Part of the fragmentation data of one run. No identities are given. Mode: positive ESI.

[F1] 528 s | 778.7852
778.785 999, 775.535 83, 775.785 54, 115.077 41
547.366 38, 554.377 37, 764.523 34, 117.089 34
775.278 31, 409.269 31, 496.831 25, 583.393 25
186.124 24, 489.323 24, 233.172 24, 175.134 24
438.290 23, 663.461 23, 467.811 22, 373.239 22
496.337 22, 776.026 22

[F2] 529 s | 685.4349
685.435 999, 164.011 22, 521.462 19, 543.439 15
522.465 11, 150.056 9, 642.425 7

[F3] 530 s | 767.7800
767.779 999, 764.523 252, 764.776 234, 764.273 179
175.134 160, 765.027 156, 753.519 148, 554.374 139
753.275 134, 612.416 116, 473.982 109, 409.268 104
737.501 104, 215.145 86, 641.438 84, 753.013 84
313.201 82, 438.296 79, 765.276 79, 435.288 78
157.127 76, 108.087 75

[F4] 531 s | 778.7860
778.785 999, 775.524 50, 775.283 32, 554.372 29
233.177 22, 679.462 22, 525.347 21, 605.414 21
576.384 20, 402.264 20, 117.094 20, 474.317 20
757.518 19, 775.798 19, 460.301 18, 377.247 18
411.264 18, 699.475 17, 351.222 17, 612.922 17
438.283 17, 496.333 17

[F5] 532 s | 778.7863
778.787 999, 775.532 77, 775.284 47, 525.352 40
775.782 39, 438.288 33, 496.324 32, 431.279 30
612.425 27, 641.432 27, 175.132 25, 488.660 25
776.028 25, 670.456 24, 186.123 23, 663.447 23
489.322 23, 554.367 23, 380.252 23, 117.091 22
409.267 22, 764.524 22

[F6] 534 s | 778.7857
778.786 999, 775.531 50, 775.274 46, 467.306 36
776.042 34, 489.323 28, 415.937 26, 605.413 26
186.123 25, 525.355 24, 576.381 22, 175.131 22
663.445 22, 547.362 21, 612.923 21, 525.849 20
233.172 20, 670.465 19, 438.287 19, 371.245 19
634.427 19, 493.329 18

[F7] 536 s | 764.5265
764.524 999, 438.284 258, 175.133 222, 473.984 222
583.387 216, 699.475 202, 493.325 190, 554.367 180
496.328 175, 612.916 174, 467.811 171, 474.312 171
435.287 168, 409.768 164, 233.178 156, 513.010 155
120.968 145, 670.961 143, 438.799 124, 762.519 123
108.086 122, 380.242 113

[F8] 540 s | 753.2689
753.268 999, 641.434 29, 750.013 27, 583.397 26
473.978 25, 749.768 22, 493.331 22, 554.379 22
750.512 20, 670.456 20, 186.125 20, 584.400 20
699.978 18, 612.908 18, 583.892 17, 525.850 16
438.292 16, 496.331 16, 750.263 16, 175.132 16
612.413 16, 244.169 16

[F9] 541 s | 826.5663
826.567 999, 117.091 51, 415.934 47, 823.310 47
823.561 46, 823.074 43, 670.958 43, 175.134 42
822.805 41, 823.857 41, 380.252 41, 455.296 40
670.464 39, 532.684 38, 525.349 38, 613.421 37
496.832 35, 671.964 33, 438.288 33, 758.518 32
446.283 32, 496.329 32

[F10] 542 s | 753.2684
753.268 999, 438.288 27, 415.940 27, 750.504 25
512.679 24, 409.269 24, 117.092 23, 670.459 22
525.353 21, 175.134 21, 525.857 20, 750.015 20
380.252 19, 496.836 19, 612.421 19, 750.899 18
641.438 17, 749.762 17, 164.008 17, 554.370 16
554.876 16, 377.244 15

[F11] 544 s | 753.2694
753.267 999, 583.390 47, 750.517 46, 496.336 40
467.308 39, 750.018 35, 435.290 32, 750.265 30
612.918 27, 447.293 27, 409.769 27, 750.712 26
554.372 26, 175.133 25, 415.938 22, 641.431 22
728.493 22, 749.771 21, 642.436 20, 711.386 20
247.834 19, 81.032 18

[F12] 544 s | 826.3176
826.318 999, 762.500 65, 823.072 65, 525.350 57
87.044 57, 612.412 56, 410.266 51, 583.391 48
409.265 43, 496.834 43, 823.556 40, 823.307 38
273.185 38, 554.380 37, 429.284 36, 554.879 36
99.083 35, 514.011 35, 117.092 34, 612.916 33
700.801 33, 642.431 33

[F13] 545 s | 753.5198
753.519 999, 750.509 50, 525.352 34, 438.288 33
554.374 31, 699.981 28, 351.226 27, 380.248 26
164.011 26, 670.455 26, 215.146 25, 750.891 25
612.412 24, 737.510 24, 641.934 21, 612.919 20
108.085 19, 435.288 19, 115.074 19, 117.091 18
709.401 17, 554.873 17

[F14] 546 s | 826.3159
826.315 999, 762.503 111, 823.056 78, 99.084 74
175.133 70, 115.075 67, 822.814 67, 823.565 66
525.855 65, 117.092 65, 87.047 63, 435.280 53
760.487 52, 823.317 47, 438.290 45, 157.123 44
226.951 43, 101.097 42, 555.363 42, 554.369 41
518.339 41, 641.437 39

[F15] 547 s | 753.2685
753.270 999, 750.270 69, 750.503 57, 554.369 44
496.324 42, 409.266 28, 164.010 27, 186.122 27
750.017 24, 583.388 24, 612.414 24, 749.764 23
493.665 22, 467.306 21, 711.381 21, 389.245 21
750.709 19, 525.350 19, 545.370 18, 749.487 18
671.457 18, 117.092 18

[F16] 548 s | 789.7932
789.792 999, 706.438 117, 506.266 62, 707.441 60
175.137 58, 732.458 57, 699.471 57, 467.297 56
424.264 55, 525.351 54, 508.337 51, 786.546 50
445.293 49, 226.955 49, 786.778 47, 496.329 43
554.875 41, 409.269 40, 489.324 40, 734.459 40
449.968 39, 488.666 39

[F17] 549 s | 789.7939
789.791 999, 706.437 183, 732.461 145, 786.545 119
435.283 111, 117.091 101, 226.957 99, 707.442 96
786.048 79, 175.134 76, 380.764 68, 506.268 68
496.333 67, 467.810 66, 409.264 65, 778.779 63
779.537 62, 641.428 60, 233.173 59, 583.897 59
787.012 55, 736.482 54

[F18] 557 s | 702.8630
563.502 999, 226.951 542, 564.507 374, 158.964 180
362.928 105, 184.073 87, 239.240 87, 430.916 57
565.507 53, 294.934 49, 109.100 46, 313.277 44
294.275 42, 135.120 39, 90.977 32, 97.101 30
151.146 25, 195.007 25, 121.100 23, 95.086 22
325.265 21, 149.132 19

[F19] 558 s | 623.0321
623.032 999, 540.006 842, 477.990 253, 558.016 238
393.972 183, 475.995 176, 455.987 143, 413.974 106
541.008 104, 415.973 97, 331.956 78, 351.964 54
353.959 50, 457.985 48, 289.944 45, 478.990 39
333.951 39, 287.950 38

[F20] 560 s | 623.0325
623.031 999, 540.005 928, 477.988 324, 558.018 323
393.971 186, 475.993 162, 455.988 154, 415.972 148
413.976 146, 541.008 122, 331.954 100, 351.961 88
289.942 69, 478.991 51, 287.951 50, 329.958 43
457.983 43, 309.949 38, 245.937 37, 291.938 36

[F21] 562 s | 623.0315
623.032 999, 540.005 790, 477.990 341, 558.015 310
475.994 193, 455.988 162, 393.971 157, 541.008 120
413.977 119, 415.973 113, 331.953 86, 351.957 68
289.944 52, 457.981 50, 353.956 47, 478.991 44
395.966 39, 329.959 38

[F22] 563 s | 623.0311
623.032 999, 540.005 866, 477.989 319, 558.018 231
393.972 184, 475.995 172, 455.988 152, 413.977 103
415.974 99, 541.006 86, 331.955 74, 351.960 57
457.980 50, 478.989 41, 289.943 40, 353.955 36

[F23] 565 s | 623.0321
623.031 999, 540.006 847, 477.989 330, 558.017 309
475.993 171, 393.970 149, 455.987 141, 413.977 111
415.973 107, 331.954 93, 541.008 85, 289.944 50
351.960 46, 457.984 46, 478.991 45, 291.938 38
411.981 36, 287.947 35

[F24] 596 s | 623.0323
623.032 999, 540.006 825, 477.989 320, 558.016 281
475.993 177, 393.970 175, 455.987 124, 415.973 118
413.977 114, 541.008 81, 331.955 81, 351.961 78
289.942 58, 457.981 45, 478.988 37, 329.958 36
395.966 36, 373.966 35

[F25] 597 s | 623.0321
623.032 999, 540.006 791, 477.989 293, 558.017 258
475.994 173, 393.970 156, 455.988 155, 413.977 109
415.974 106, 541.009 103, 331.955 83, 351.961 63
289.942 44, 457.984 40, 291.938 40, 395.966 39
353.954 39, 478.987 39

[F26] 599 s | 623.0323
623.033 999, 540.007 794, 477.990 290, 558.016 240
475.993 171, 393.971 171, 455.987 157, 415.973 112
413.977 106, 331.954 92, 541.009 88, 351.961 78
457.984 53, 289.943 49, 353.956 40, 269.939 38
373.966 35

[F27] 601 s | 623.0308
623.030 999, 540.004 782, 477.988 298, 558.015 264
455.987 178, 393.969 177, 475.993 168, 413.976 118
415.970 94, 541.008 93, 331.954 87, 351.961 62
457.983 43, 289.942 39, 559.017 37, 290.929 35
353.956 35, 329.958 35, 287.947 34, 478.989 34

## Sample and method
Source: Escherichia coli
MS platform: impact HD
Genotype: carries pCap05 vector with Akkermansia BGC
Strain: BL21
Extract: methanol-water (4:1)
Dataset: Akkermansia muciniphila BGC cloned vector
